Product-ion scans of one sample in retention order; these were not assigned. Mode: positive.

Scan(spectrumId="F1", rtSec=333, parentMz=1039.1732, mass_to_charge=np.array([110.0707,120.0799,130.0628,136.0760,159.0897,166.0603,175.1049,176.0789,183.1452,221.1017,222.1057,233.1249,249.0978,250.1001,318.1366,320.1332,435.1603,436.1633,437.1660,1037.4150,1037.6663,1039.1830]), abundance=np.array([43,20,17,11,33,13,9,15,17,65,15,15,100,14,10,35,70,13,8,17,36,11]))

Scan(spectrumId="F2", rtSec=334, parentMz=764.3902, mass_to_charge=np.array([85.0291,97.0354,109.1046,127.0383,145.0480,147.0435,148.0488,163.0596,165.1624,183.1750,184.1766,225.1847,243.1937,244.1973,249.0382,250.0403,261.2059,289.0882,293.1031,325.1096,411.0920,622.0219]), abundance=np.array([6,8,8,7,41,26,8,27,24,100,14,11,50,13,23,6,12,11,12,8,7,11]))

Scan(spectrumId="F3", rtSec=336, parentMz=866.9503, mass_to_charge=np.array([101.0724,104.0514,120.0786,130.0486,147.0763,183.1513,185.1621,200.1398,246.1458,260.1060,326.1753,356.1924,362.2289,366.1485,456.2794,494.2094,570.3231,781.4638,782.4161,793.9049,864.4699,866.9484]), abundance=np.array([34,24,23,45,100,18,18,17,79,30,18,16,21,19,19,22,23,16,28,16,21,71]))

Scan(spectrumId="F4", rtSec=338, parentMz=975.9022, mass_to_charge=np.array([110.0683,120.0806,130.0647,132.0833,141.0647,159.0807,160.0944,175.1053,183.1460,187.0718,284.1199,312.1724,318.1444,323.1119,331.0807,333.0640,493.1287,928.9039,929.3637,929.6461,957.1606,975.9099]), abundance=np.array([26,43,96,26,100,34,20,47,35,89,24,24,30,24,42,31,20,25,38,22,40,43]))

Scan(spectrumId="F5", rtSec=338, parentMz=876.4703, mass_to_charge=np.array([86.1010,127.0327,129.1044,130.0488,133.0509,136.0764,157.0983,165.1638,177.0606,185.0918,197.1288,226.1544,230.1132,231.1148,280.1722,293.1027,300.1192,744.5879,862.7634,874.6248,874.9180,876.4737]), abundance=np.array([1,1,1,2,1,1,1,1,1,1,2,1,2,1,1,1,1,1,1,2,1,100]))

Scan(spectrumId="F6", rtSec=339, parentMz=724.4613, mass_to_charge=np.array([104.0714,622.0312,722.4443,724.4619]), abundance=np.array([1,1,1,100]))

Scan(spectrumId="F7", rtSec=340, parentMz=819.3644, mass_to_charge=np.array([110.0685,120.0802,130.0644,132.0785,145.0501,155.0800,159.0911,163.0580,183.1515,187.0742,221.1028,222.1068,233.1321,233.1533,249.0990,250.1014,287.2017,297.1812,315.1935,320.1378,435.1627,436.1571]), abundance=np.array([15,44,29,15,21,16,54,15,20,17,76,21,19,36,100,17,16,28,17,31,67,24]))

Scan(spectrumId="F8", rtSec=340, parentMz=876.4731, mass_to_charge=np.array([129.0999,136.0749,139.0865,157.0935,169.1298,177.0548,185.0921,192.1028,197.1259,199.0656,213.0966,226.1534,230.1159,280.1662,282.1404,293.0955,317.1463,435.1724,521.2693,731.2634,811.8506,876.4699]), abundance=np.array([16,12,12,15,19,17,37,14,16,13,17,33,46,13,13,18,14,12,13,13,14,100]))

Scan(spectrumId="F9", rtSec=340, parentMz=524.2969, mass_to_charge=np.array([85.0286,91.0375,97.0281,99.0465,109.0260,111.0427,115.0395,127.0393,129.0525,130.0620,145.0484,147.0634,163.0593,255.0856,396.3241,398.3418,399.3457,400.3474,453.7448]), abundance=np.array([6,2,3,2,2,2,1,5,9,1,6,2,2,3,3,100,32,5,2]))

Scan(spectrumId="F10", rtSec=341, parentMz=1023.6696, mass_to_charge=np.array([110.0709,145.0475,147.0438,155.0756,159.0916,176.0793,183.1467,221.1036,222.1055,233.1261,249.0983,250.1012,292.1401,320.1370,435.1641,436.1685,532.2034,1018.8863,1019.4496,1019.6522,1019.9034,1023.6693]), abundance=np.array([20,11,13,18,33,11,16,75,18,17,100,16,12,30,58,18,13,11,11,13,12,50]))

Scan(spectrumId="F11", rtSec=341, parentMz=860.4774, mass_to_charge=np.array([93.0708,120.0738,136.0783,147.0427,159.0902,161.1011,263.0663,268.1442,293.1865,349.1587,363.0827,365.1097,366.1772,404.1544,408.2339,416.2272,433.1702,495.1523,509.1489,798.2490,858.4218,860.4772]), abundance=np.array([5,4,4,5,5,4,4,4,4,4,5,11,5,4,4,4,4,5,4,4,4,100]))

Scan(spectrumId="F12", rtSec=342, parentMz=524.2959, mass_to_charge=np.array([81.0353,85.0293,87.0447,91.0397,97.0278,99.0436,109.0269,111.0435,111.0835,127.0391,129.0551,145.0228,145.0497,147.0629,163.0606,255.0829,273.0946,398.3420,399.3472,400.3513,445.7451,520.3575]), abundance=np.array([2,7,1,2,2,2,4,3,1,4,6,1,6,3,2,2,2,100,30,6,2,1]))

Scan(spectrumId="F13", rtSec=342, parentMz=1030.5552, mass_to_charge=np.array([147.0463,154.0697,159.1145,163.0574,167.0290,181.0929,183.1400,213.1649,221.1022,271.1969,325.1123,433.2654,687.1130,792.0423,829.4102,868.5309,934.4792,963.3951,1007.1628,1026.5388,1028.5695,1030.5553]), abundance=np.array([4,2,2,3,2,2,3,2,2,3,3,3,3,2,2,2,3,2,2,3,3,100]))

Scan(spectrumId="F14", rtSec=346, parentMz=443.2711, mass_to_charge=np.array([85.0290,97.0283,98.0972,127.0384,129.0547,147.0645,396.3272,397.3280,398.3427,399.3454,400.3490]), abundance=np.array([4,1,1,1,4,2,2,1,100,35,6]))

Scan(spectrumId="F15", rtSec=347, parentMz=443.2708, mass_to_charge=np.array([85.0289,97.0288,98.0964,127.0401,129.0542,147.0640,398.3422,399.3449,400.3478,401.3492]), abundance=np.array([4,1,1,1,4,1,100,31,5,1]))

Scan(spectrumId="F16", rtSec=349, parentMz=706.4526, mass_to_charge=np.array([704.4343,706.4512]), abundance=np.array([1,100]))

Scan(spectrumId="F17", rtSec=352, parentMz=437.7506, mass_to_charge=np.array([85.0279,86.0314,98.0977,109.1028,111.0415,112.0453,129.0535,147.0642,148.0725,159.1151,163.0689,171.0654,172.0699,223.1690,239.0890,380.3350,398.3421,398.4289,398.4888,399.3440,400.3492,437.7484]), abundance=np.array([7,2,8,2,6,2,10,3,2,2,3,2,2,2,2,2,100,2,2,44,10,3]))

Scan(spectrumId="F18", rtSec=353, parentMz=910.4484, mass_to_charge=np.array([85.0287,97.0281,127.0378,128.0415,135.1118,145.0494,146.0534,163.0601,164.0640,167.0938,191.1804,209.1910,210.1959,227.2007,228.2042,245.2095,253.0786,271.0816,289.0909,325.1124,326.1187,487.1730]), abundance=np.array([11,7,15,2,3,60,8,100,7,2,7,15,3,89,11,11,4,3,11,62,9,2]))

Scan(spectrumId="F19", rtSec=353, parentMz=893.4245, mass_to_charge=np.array([85.0311,97.0275,125.0987,127.0406,128.0403,145.0490,146.0497,157.1203,163.0598,169.1409,191.1800,209.1899,210.1921,227.2010,228.2020,289.0872,295.2140,325.1129,326.1137,390.2740,852.4998,854.5015]), abundance=np.array([16,9,6,18,7,100,5,8,90,5,20,36,6,85,12,19,5,40,14,6,11,5]))

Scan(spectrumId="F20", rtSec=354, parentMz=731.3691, mass_to_charge=np.array([85.0313,91.0580,101.0979,109.0301,127.0361,139.1060,143.1005,145.0483,155.1006,163.0591,177.0662,181.1277,182.0805,184.1507,191.1822,196.0947,209.1868,227.1986,289.0840,325.1102,606.2699,678.6179]), abundance=np.array([31,15,15,19,29,19,23,87,19,52,16,17,15,15,39,17,65,100,16,15,15,16]))

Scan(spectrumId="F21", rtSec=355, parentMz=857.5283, mass_to_charge=np.array([852.5146,853.5121,854.5206,855.5234,857.5317]), abundance=np.array([1,53,100,66,6]))

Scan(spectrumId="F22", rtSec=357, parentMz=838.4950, mass_to_charge=np.array([99.0867,136.0733,152.0746,164.0645,165.0950,167.1092,169.1279,171.0749,171.1301,189.0889,221.1025,253.1987,299.2052,317.2027,385.0468,410.6843,411.7084,492.2409,706.9136,796.9968,835.3203,838.4971]), abundance=np.array([11,15,13,10,13,9,16,9,14,18,11,10,12,12,12,9,11,10,11,9,9,100]))

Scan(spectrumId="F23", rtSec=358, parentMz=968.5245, mass_to_charge=np.array([85.0232,116.0685,129.0615,136.0733,168.0708,169.0658,181.1169,242.1345,281.2728,317.0643,318.0505,318.0835,325.1052,364.7212,491.7820,868.5211,899.3642,899.9449,964.5385,965.5546,966.5079,968.5171]), abundance=np.array([4,6,5,6,6,4,5,4,4,8,5,6,5,4,5,5,4,6,5,9,13,100]))

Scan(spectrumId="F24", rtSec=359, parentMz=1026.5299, mass_to_charge=np.array([84.1017,121.0794,150.1338,153.0938,163.0563,213.1220,249.0957,253.2017,293.1217,317.0629,323.1523,366.1770,384.3446,435.1701,557.1613,901.7054,931.9702,950.7599,956.4703,1023.3953,1024.5333,1026.5194]), abundance=np.array([7,8,8,7,7,8,9,7,10,11,8,8,8,9,7,11,8,8,7,8,9,100]))

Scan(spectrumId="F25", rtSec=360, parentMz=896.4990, mass_to_charge=np.array([88.0362,116.0372,116.0771,120.0837,129.0584,136.0756,138.9833,147.0601,163.1183,213.1539,398.3720,399.3478,411.3048,480.1141,591.3362,682.3571,719.7114,792.2489,892.5047,893.5112,894.5132,896.5040]), abundance=np.array([13,14,16,16,13,23,16,16,14,16,17,14,13,13,15,13,14,13,33,36,18,100]))

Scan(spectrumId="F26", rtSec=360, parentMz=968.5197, mass_to_charge=np.array([86.0955,120.0857,129.1057,145.0562,163.0568,310.1184,329.1550,344.1840,473.2507,495.1830,636.3246,931.8000,936.9116,947.4642,964.5179,964.8170,965.4988,965.8635,966.5123,966.5277,966.5703,968.5264]), abundance=np.array([12,17,12,18,20,12,15,12,13,13,15,13,13,14,22,14,14,13,13,12,30,100]))

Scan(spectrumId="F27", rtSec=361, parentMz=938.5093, mass_to_charge=np.array([129.0545,171.0639,189.0767,317.0644,380.3323,398.3407,706.4457,734.4529,834.5016,894.5203,895.5219,896.5318,935.5330,936.5245,938.5098]), abundance=np.array([1,1,1,1,3,1,1,1,1,8,5,2,1,1,100]))

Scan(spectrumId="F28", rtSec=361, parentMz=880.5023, mass_to_charge=np.array([84.0798,115.0882,136.0571,179.1342,185.1766,186.1108,199.1077,229.1453,265.1506,293.1880,318.0876,586.4399,591.2020,668.3850,690.3586,705.8882,791.0687,822.2574,861.4214,877.5253,878.4815,880.5063]), abundance=np.array([1,2,1,1,2,1,1,1,1,1,2,1,1,1,1,1,1,1,1,1,2,100]))

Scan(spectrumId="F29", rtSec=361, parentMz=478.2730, mass_to_charge=np.array([82.9278,85.0310,94.0613,110.0778,111.0409,120.0750,129.0542,129.0999,135.1118,147.0632,176.1132,182.0413,201.0061,201.0427,215.0544,245.1259,247.1384,278.2408,398.3424,399.3444,400.3564,439.2332]), abundance=np.array([9,17,6,9,26,8,21,8,9,7,7,7,8,7,10,6,11,9,100,36,10,6]))

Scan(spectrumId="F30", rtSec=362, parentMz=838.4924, mass_to_charge=np.array([111.0814,127.0375,136.0755,145.0459,163.0577,173.1303,177.1173,183.1460,189.1298,211.1478,215.1461,233.1568,245.1171,256.0912,297.1876,325.1139,344.3675,510.2425,757.9246,782.1350,819.3864,838.4949]), abundance=np.array([1,2,1,3,3,2,2,2,2,1,2,1,2,1,3,1,2,1,1,2,2,100]))

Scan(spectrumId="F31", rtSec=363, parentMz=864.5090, mass_to_charge=np.array([96.0484,116.0746,117.0526,129.1051,136.0765,163.0752,218.1577,241.1455,269.1414,293.1016,295.1741,367.2700,377.2616,406.1275,407.1700,491.2135,683.4352,689.7162,690.9178,858.4420,862.6709,864.5107]), abundance=np.array([2,4,1,1,4,2,1,1,2,2,2,2,1,1,2,1,2,1,1,1,2,100]))

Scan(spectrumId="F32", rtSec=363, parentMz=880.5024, mass_to_charge=np.array([85.0251,86.0992,129.0556,136.0749,185.0908,371.2245,479.3130,524.1835,652.3412,707.7490,731.4681,735.8521,765.0300,779.1295,784.9124,790.6215,852.9368,856.5904,857.6674,862.4724,878.5031,880.5049]), abundance=np.array([4,3,3,5,3,3,3,3,3,3,3,3,3,4,3,3,3,4,4,4,3,100]))

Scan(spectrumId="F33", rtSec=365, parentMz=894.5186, mass_to_charge=np.array([83.0220,84.0835,116.0704,120.0775,136.0775,145.0495,163.0661,182.0833,187.1452,201.0484,217.1340,245.1200,390.2657,608.5486,796.4076,848.8045,857.3823,879.5818,880.3275,885.8015,892.5159,894.5201]), abundance=np.array([2,2,3,3,5,3,2,7,3,2,2,2,4,2,2,2,2,4,2,3,2,100]))

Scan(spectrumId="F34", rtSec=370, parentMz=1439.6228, mass_to_charge=np.array([86.0939,116.0723,131.0834,245.1237,284.1650,325.1108,360.1868,1073.4415,1171.8453,1212.3394,1390.9332,1394.9023,1400.5946,1401.9257,1428.0271,1430.5366,1433.3362,1433.5917,1433.9122,1433.9712,1437.3024,1439.6047]), abundance=np.array([20,20,19,21,15,18,15,17,15,17,19,15,27,19,18,15,15,18,19,19,15,100]))

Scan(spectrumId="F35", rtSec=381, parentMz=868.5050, mass_to_charge=np.array([86.0935,89.0729,90.0589,104.0785,115.0882,116.0704,120.0809,151.1100,175.1040,181.1169,201.0643,203.1373,241.1424,312.1984,327.9958,432.2148,577.3746,836.0789,838.8754,843.4254,862.1737,868.5095]), abundance=np.array([13,13,16,17,12,19,15,11,12,19,11,15,11,11,13,12,12,13,14,12,11,100]))

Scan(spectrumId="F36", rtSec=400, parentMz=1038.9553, mass_to_charge=np.array([77.0408,86.1031,106.0520,116.0728,120.0776,129.1044,136.0760,177.1029,178.1071,187.1427,205.0963,229.1547,237.1236,288.1326,334.1374,362.2352,374.2340,449.1691,1009.9598,1034.2172,1034.9730,1038.9564]), abundance=np.array([16,19,15,89,46,19,39,100,22,34,48,53,42,15,17,15,16,16,16,25,16,17]))

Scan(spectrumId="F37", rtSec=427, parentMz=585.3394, mass_to_charge=np.array([99.0464,108.0903,122.1150,123.1154,124.1145,129.0999,133.0479,157.1191,164.9290,189.0997,202.1067,203.1084,228.1320,262.2607,284.1911,324.2187,325.2200,331.1846,371.2159,372.2191,373.2099,585.3339]), abundance=np.array([8,8,6,36,11,6,6,10,7,7,69,16,8,11,7,29,12,15,100,25,10,36]))

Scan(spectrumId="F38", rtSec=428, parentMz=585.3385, mass_to_charge=np.array([99.0444,115.0405,121.1012,123.1170,145.0476,159.0656,170.1196,176.0911,202.1056,216.1229,217.1249,242.1380,298.1986,324.2153,325.2132,350.2469,371.2157,372.2206,409.1533,416.2342,538.3382,585.3369]), abundance=np.array([4,8,3,21,3,16,3,6,8,100,14,8,4,12,3,3,20,8,4,4,4,31]))

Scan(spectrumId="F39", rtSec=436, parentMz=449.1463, mass_to_charge=np.array([106.0780,134.9969,142.9661,147.0894,147.1256,151.0133,163.0169,167.0912,186.9758,220.0424,226.1214,227.0538,228.0691,245.2042,257.0606,337.0227,337.0774,338.0300,393.0835,394.0982,395.0919,449.1421]), abundance=np.array([9,13,14,14,11,19,13,9,12,12,10,23,11,10,10,100,15,23,92,17,13,11]))

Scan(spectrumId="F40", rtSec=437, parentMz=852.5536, mass_to_charge=np.array([107.0654,116.0693,119.0488,129.0964,136.0760,169.1305,187.1449,188.1276,237.1221,239.0842,242.1178,283.0197,312.1774,342.1756,421.0563,543.2878,643.9774,722.3279,789.1573,803.7752,809.7504,850.5140]), abundance=np.array([30,100,31,31,41,35,35,38,30,36,30,33,40,39,36,33,33,35,35,30,35,46]))

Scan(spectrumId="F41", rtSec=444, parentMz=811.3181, mass_to_charge=np.array([87.0576,91.0561,100.1146,119.0509,237.1202,265.1261,347.9595,387.2580,388.1948,409.1642,409.2209,410.1644,425.1346,425.3190,426.1396,427.1365,427.2340,428.1332,587.3645,698.6270,711.9391,783.9318]), abundance=np.array([1,1,1,1,1,1,1,1,1,13,1,4,100,1,27,11,1,3,1,1,1,2]))

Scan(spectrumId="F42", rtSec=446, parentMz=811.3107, mass_to_charge=np.array([87.1003,120.0767,140.0802,143.1183,153.1012,159.0963,170.0938,177.1090,183.0245,187.0776,237.1272,292.0248,313.0914,409.1652,410.1624,425.1355,426.1393,427.0424,427.1342,428.1358,428.4859,695.0319]), abundance=np.array([4,6,4,4,3,3,3,5,3,4,4,3,4,12,3,100,15,3,18,3,3,4]))

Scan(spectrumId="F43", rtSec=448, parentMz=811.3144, mass_to_charge=np.array([104.0664,120.0782,140.0427,143.0780,152.0722,159.0891,169.1327,172.9611,181.1055,186.1014,214.0434,225.1479,229.1638,237.1159,306.1480,324.8527,409.1595,410.1688,425.1345,426.1461,427.1387,775.2943]), abundance=np.array([7,10,8,9,9,8,9,10,7,9,7,8,9,10,7,8,40,13,100,35,15,10]))

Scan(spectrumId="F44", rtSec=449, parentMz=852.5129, mass_to_charge=np.array([84.0817,86.0975,108.0842,111.0857,115.0862,120.0813,130.0642,149.1051,201.0119,211.1297,227.0974,235.1500,262.1257,331.8677,493.9101,570.9598,573.4859,609.3535,817.1061,826.3455,850.5016,852.5201]), abundance=np.array([10,12,12,9,10,15,12,10,10,9,10,11,9,10,9,9,11,11,10,10,9,100]))

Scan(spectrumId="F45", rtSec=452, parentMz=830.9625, mass_to_charge=np.array([91.0542,103.0560,116.0696,120.0802,120.1046,136.0737,137.0829,143.1222,148.0740,156.0589,159.0854,177.1030,187.1432,201.1309,205.0957,229.1580,234.1457,237.1225,247.1030,265.1167,284.0708,730.3873]), abundance=np.array([12,12,100,64,10,29,10,11,10,12,11,57,20,11,26,10,10,46,10,11,13,12]))

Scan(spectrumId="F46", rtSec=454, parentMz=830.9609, mass_to_charge=np.array([86.1007,102.0699,111.0542,116.0703,120.0788,125.0675,129.1092,142.1166,159.0888,171.0754,176.1021,177.1025,187.1438,201.1160,205.0956,229.1499,234.1452,237.1229,265.1128,306.1477,362.2330,782.8746]), abundance=np.array([15,13,16,36,91,15,16,20,14,14,15,100,36,17,30,22,21,37,27,18,14,17]))

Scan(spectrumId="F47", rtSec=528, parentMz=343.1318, mass_to_charge=np.array([105.0329,106.0386,119.0596,143.0802,153.0864,155.0832,159.1105,172.0364,173.1074,177.1146,178.0702,178.1057,192.9388,195.0852,217.1144,221.9844,223.0775,225.8165,234.1325,237.0654,251.9472,341.2346]), abundance=np.array([100,14,5,6,5,6,6,6,5,5,10,6,5,7,5,6,18,6,5,5,5,7]))

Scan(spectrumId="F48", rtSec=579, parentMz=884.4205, mass_to_charge=np.array([115.0342,133.0447,144.0646,145.0473,162.0750,163.0603,163.0836,261.0342,262.2529,280.2664,288.1066,298.2726,324.1269,486.1796,500.1549,534.4920,552.4974,553.5015,554.5012,598.1478,618.2238,760.2036]), abundance=np.array([11,14,11,9,54,9,9,18,10,16,12,12,59,32,8,9,100,40,10,13,10,18]))

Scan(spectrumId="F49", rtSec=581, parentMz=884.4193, mass_to_charge=np.array([85.0277,111.0876,126.0589,132.0855,144.0640,162.0770,163.0750,219.2189,261.0411,297.2738,298.2743,310.2722,324.1263,450.1446,486.1731,507.9763,552.4963,553.5039,598.1270,618.2502,650.6453,760.1799]), abundance=np.array([12,17,11,18,11,37,16,13,17,11,12,13,35,13,22,11,100,27,13,18,11,19]))

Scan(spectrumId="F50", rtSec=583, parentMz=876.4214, mass_to_charge=np.array([81.0697,126.0679,126.1394,144.1024,145.0547,162.0748,189.0888,204.0894,205.0961,240.0968,261.0310,280.2560,298.2682,324.1305,486.1761,536.4964,537.4994,618.2221,619.2195,632.9254,726.6735,760.2016]), abundance=np.array([13,16,11,10,11,54,10,11,13,12,13,14,20,32,19,100,29,15,14,12,19,10]))

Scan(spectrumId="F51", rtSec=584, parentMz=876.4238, mass_to_charge=np.array([107.0838,109.1388,115.0411,133.0479,144.0620,162.0754,163.0829,204.0901,261.0394,288.1155,298.2673,299.2783,324.1294,468.1911,486.1765,487.1860,536.5034,537.5056,538.4995,598.1441,618.2161,760.1898]), abundance=np.array([8,7,8,9,7,45,8,7,11,7,17,7,47,8,27,8,100,37,13,20,15,11]))

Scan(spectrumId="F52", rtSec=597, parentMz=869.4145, mass_to_charge=np.array([97.0275,115.0381,127.0348,133.0496,144.0628,145.0498,162.0758,163.0744,261.0341,262.0504,262.2525,280.2591,294.1253,298.2719,324.1263,486.1824,487.1858,552.4977,553.4999,554.5029,618.2198,760.2044]), abundance=np.array([14,9,7,7,10,8,41,11,13,7,9,8,7,9,60,31,8,100,36,10,13,13]))

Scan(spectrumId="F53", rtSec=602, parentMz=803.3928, mass_to_charge=np.array([81.0679,115.0365,133.0573,144.0596,145.0457,162.0768,163.0730,184.0724,261.0372,281.2665,288.1047,298.2733,299.2752,306.1189,324.1280,325.1132,468.1701,486.1753,552.4994,553.4991,554.5012,598.1404]), abundance=np.array([10,10,15,16,19,69,13,14,20,10,26,17,10,17,65,11,13,36,100,35,12,22]))

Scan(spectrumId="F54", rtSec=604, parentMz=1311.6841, mass_to_charge=np.array([162.0753,163.0609,261.0382,262.0327,262.2581,298.2754,306.1209,324.1286,338.1038,437.0600,534.4874,552.4976,553.4990,554.4998,598.1376,599.1601,760.1910,761.1813,1149.6307,1150.6295,1151.6322,1311.6813]), abundance=np.array([15,3,20,4,3,5,4,6,5,6,4,100,42,7,25,5,11,5,23,17,7,19]))

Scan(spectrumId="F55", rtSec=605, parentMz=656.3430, mass_to_charge=np.array([86.0328,86.0789,109.0267,127.0363,145.0466,162.0749,163.0624,177.0299,193.1873,246.2201,261.0386,262.0377,262.2485,280.2669,281.2779,298.2726,535.5036,552.4985,553.4971,554.5044,598.1447,599.1387]), abundance=np.array([11,11,12,14,16,100,17,12,16,10,84,10,24,19,13,26,17,98,50,19,16,13]))

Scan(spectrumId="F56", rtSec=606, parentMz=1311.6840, mass_to_charge=np.array([122.0637,162.0753,163.0573,261.0348,298.2723,306.1190,324.1255,437.0566,552.4977,552.5953,553.4985,554.5054,598.1356,599.1282,662.1412,760.1910,761.2162,1149.6261,1150.6378,1151.6051,1151.6534,1311.6797]), abundance=np.array([5,20,4,21,4,4,7,4,100,7,39,11,16,5,5,5,5,17,10,5,7,12]))

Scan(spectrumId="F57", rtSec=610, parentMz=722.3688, mass_to_charge=np.array([104.0704,109.1057,126.0537,144.0642,145.0483,162.0762,261.0363,262.2493,263.2516,276.1101,280.2635,281.2565,294.1182,298.2745,324.1296,325.1319,456.1743,457.1720,552.5004,553.5028,554.5325,598.1780]), abundance=np.array([16,10,13,13,15,100,11,19,13,11,16,16,14,21,70,19,31,16,85,45,15,17]))

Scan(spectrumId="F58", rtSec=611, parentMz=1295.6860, mass_to_charge=np.array([109.0434,162.0781,162.1081,261.0346,261.0993,280.2689,288.1078,298.2774,536.5051,536.8336,537.5021,537.5854,598.1427,599.1411,600.1438,760.1895,760.2449,761.1867,1133.6522,1134.6479,1135.6407,1295.6851]), abundance=np.array([5,15,4,20,6,7,5,10,100,5,33,4,21,11,5,5,7,4,12,6,8,9]))

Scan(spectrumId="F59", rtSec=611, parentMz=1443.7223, mass_to_charge=np.array([144.0692,162.0752,204.0885,261.0462,276.1038,294.1198,324.1284,325.1281,420.1509,438.1617,456.1742,457.1820,458.1767,552.4977,553.4970,554.5038,760.1803,761.2092,892.2277,893.2391,1311.6794,1443.7285]), abundance=np.array([9,43,10,8,13,7,53,8,9,8,100,30,13,59,15,8,14,8,19,14,11,45]))

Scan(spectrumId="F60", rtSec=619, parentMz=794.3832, mass_to_charge=np.array([91.0421,93.0746,127.0395,133.0500,144.0641,145.0485,162.0759,245.2277,261.0310,262.2513,263.2548,288.1058,294.1277,295.1216,297.2501,324.1255,350.3009,486.1744,516.4787,517.4746,534.4843,535.4886]), abundance=np.array([16,14,12,11,14,27,65,18,13,100,14,15,11,16,11,46,13,19,62,35,40,15]))

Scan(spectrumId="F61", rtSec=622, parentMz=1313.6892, mass_to_charge=np.array([144.0784,156.0602,174.0773,216.0842,261.0289,270.0990,288.1124,306.1181,307.1202,324.1263,325.1342,552.4974,553.5084,554.5070,555.5112,742.1873,743.1760,760.1855,1294.6627,1295.6652,1311.6699,1311.6826]), abundance=np.array([15,15,25,20,17,20,30,100,24,48,23,83,31,34,48,28,29,41,15,17,29,46]))

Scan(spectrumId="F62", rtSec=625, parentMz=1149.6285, mass_to_charge=np.array([133.0517,162.0740,163.0649,185.0340,247.1008,261.0390,280.2712,298.2728,344.2935,451.0503,459.0754,535.5363,551.4049,552.5001,552.6480,553.5014,554.4994,598.1363,599.1357,881.6133,976.3114,1149.6294]), abundance=np.array([6,7,7,5,10,16,7,14,5,5,6,7,8,100,6,45,13,17,6,6,6,20]))

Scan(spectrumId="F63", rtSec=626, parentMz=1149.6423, mass_to_charge=np.array([133.0983,137.1330,144.0626,162.0768,245.2254,261.0356,280.2643,281.2679,298.2754,338.1255,437.0727,534.4814,535.4841,552.4991,553.5029,554.5016,554.5720,555.5204,598.1342,599.1359,600.1443,1149.6307]), abundance=np.array([2,2,3,16,2,23,3,2,5,3,4,4,2,100,42,10,3,5,22,7,3,25]))

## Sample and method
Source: Solanum tuberosum
Instrument: maXis Impact
Method: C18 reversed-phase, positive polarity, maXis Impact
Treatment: Fries
Flesh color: Purple
Material: potato tuber
Strain: All Blue
Dataset: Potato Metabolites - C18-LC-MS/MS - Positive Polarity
